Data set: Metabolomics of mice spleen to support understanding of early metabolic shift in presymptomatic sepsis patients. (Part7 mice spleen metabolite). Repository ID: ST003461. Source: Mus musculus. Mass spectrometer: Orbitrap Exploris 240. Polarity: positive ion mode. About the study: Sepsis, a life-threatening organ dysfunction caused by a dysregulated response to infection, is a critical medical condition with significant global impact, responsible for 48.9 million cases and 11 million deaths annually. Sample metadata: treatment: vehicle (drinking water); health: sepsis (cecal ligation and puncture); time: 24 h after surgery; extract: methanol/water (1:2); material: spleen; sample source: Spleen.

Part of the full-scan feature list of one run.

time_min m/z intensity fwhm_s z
7.61 247.130 7.1e5 3 -
7.61 227.127 3.0e5 11 -
7.61 107.085 1.8e5 12 -
7.61 130.159 1.8e5 14 -
7.62 216.196 8.1e5 3 -
7.62 238.179 4.2e5 5 -
7.62 225.110 3.9e5 3 -
7.62 185.117 3.6e5 12 -
7.62 217.143 3.2e5 5 -
7.62 139.112 1.7e5 4 -
7.63 203.128 1.1e6 3 -
7.63 181.122 9.1e5 3 -
7.63 461.291 6.9e5 3 -
7.63 439.278 6.8e5 3 -
7.63 213.148 3.0e5 16 -
7.63 183.102 2.4e5 16 -
7.63 816.494 2.2e5 5 -
7.64 483.304 8.2e5 3 -
7.64 505.317 7.9e5 3 -
7.64 171.102 1.6e5 7 -
7.65 381.254 1.2e6 3 -
7.65 527.330 8.0e5 3 -
7.65 549.343 6.9e5 3 -
7.66 205.143 1.2e6 3 -
7.66 683.378 5.4e5 2 -
7.66 593.370 4.0e5 3 -
7.66 196.170 1.6e5 7 -
7.67 257.222 1.3e6 3 -
7.67 241.141 7.4e5 3 -
7.67 186.149 6.0e5 4 -
7.67 819.853 5.9e5 3 -
7.67 315.134 5.9e5 4 -
7.67 144.138 5.6e5 3 -
7.67 187.133 4.2e5 3 -
7.67 169.122 3.3e5 26 -
7.67 137.096 3.2e5 3 -
7.67 201.149 3.1e5 7 -
7.67 209.115 2.6e5 3 -
7.69 337.116 7.0e5 3 -
7.69 384.296 3.0e5 5 -
7.69 536.406 2.5e5 3 -
7.69 123.080 2.3e5 14 -
7.69 381.297 2.2e5 7 -
7.69 256.191 2.1e5 4 -
7.69 367.269 1.9e5 3 -
7.69 226.141 1.7e5 7 -
7.70 163.075 7.7e5 3 -
7.70 239.127 2.7e5 3 -
7.70 682.291 2.6e5 7 -
7.70 245.175 2.5e5 12 -
7.70 123.117 2.2e5 29 -
7.70 271.190 2.1e5 5 -
7.70 239.164 2.0e5 7 -
7.70 101.060 1.8e5 7 -
7.70 117.091 1.6e5 3 -
7.71 353.266 2.0e5 7 -
7.72 235.169 2.4e5 3 -
7.72 104.963 2.1e5 15 -
7.73 259.190 2.4e5 3 -
7.73 183.138 2.3e5 3 -
7.74 378.212 1.2e6 3 -
7.74 495.224 1.2e6 3 -
7.74 225.149 2.4e5 8 -
7.75 304.175 4.8e5 3 -
7.75 199.180 4.0e5 6 -
7.75 246.222 3.6e5 3 -
7.76 243.195 1.4e6 3 -
7.76 298.178 1.4e6 3 -
7.76 135.080 1.2e6 3 -
7.76 242.211 1.0e6 3 -
7.76 227.212 8.4e5 3 -
7.76 847.907 5.2e5 5 -
7.76 151.148 3.4e5 3 -
7.77 109.101 9.1e5 5 -
7.77 95.085 5.7e5 6 -
7.77 203.086 4.1e5 7 -
7.77 121.101 2.2e5 8 -
7.80 255.158 4.5e5 9 -
7.81 195.138 4.2e5 8 -
7.82 346.222 8.6e5 3 -
7.82 191.164 4.6e5 3 -
7.83 263.056 9.0e5 3 -
7.83 224.062 6.9e5 3 -
7.84 240.196 5.5e5 3 -
7.84 215.164 4.3e5 5 -
7.84 183.138 3.0e5 10 -
7.85 265.104 1.2e6 3 -
7.85 170.154 8.5e5 3 -
7.85 237.157 8.0e5 3 -
7.85 308.170 5.9e5 4 -
7.85 241.141 5.0e5 3 -
7.85 100.076 3.1e5 7 -
7.85 219.138 2.2e5 5 -
7.85 200.165 1.7e5 3 -
7.86 317.243 7.2e5 3 -
7.86 81.070 5.6e5 3 -
7.86 237.146 4.5e5 4 -
7.86 137.132 3.4e5 4 -
7.86 102.091 3.4e5 3 -
7.86 197.154 3.1e5 19 -
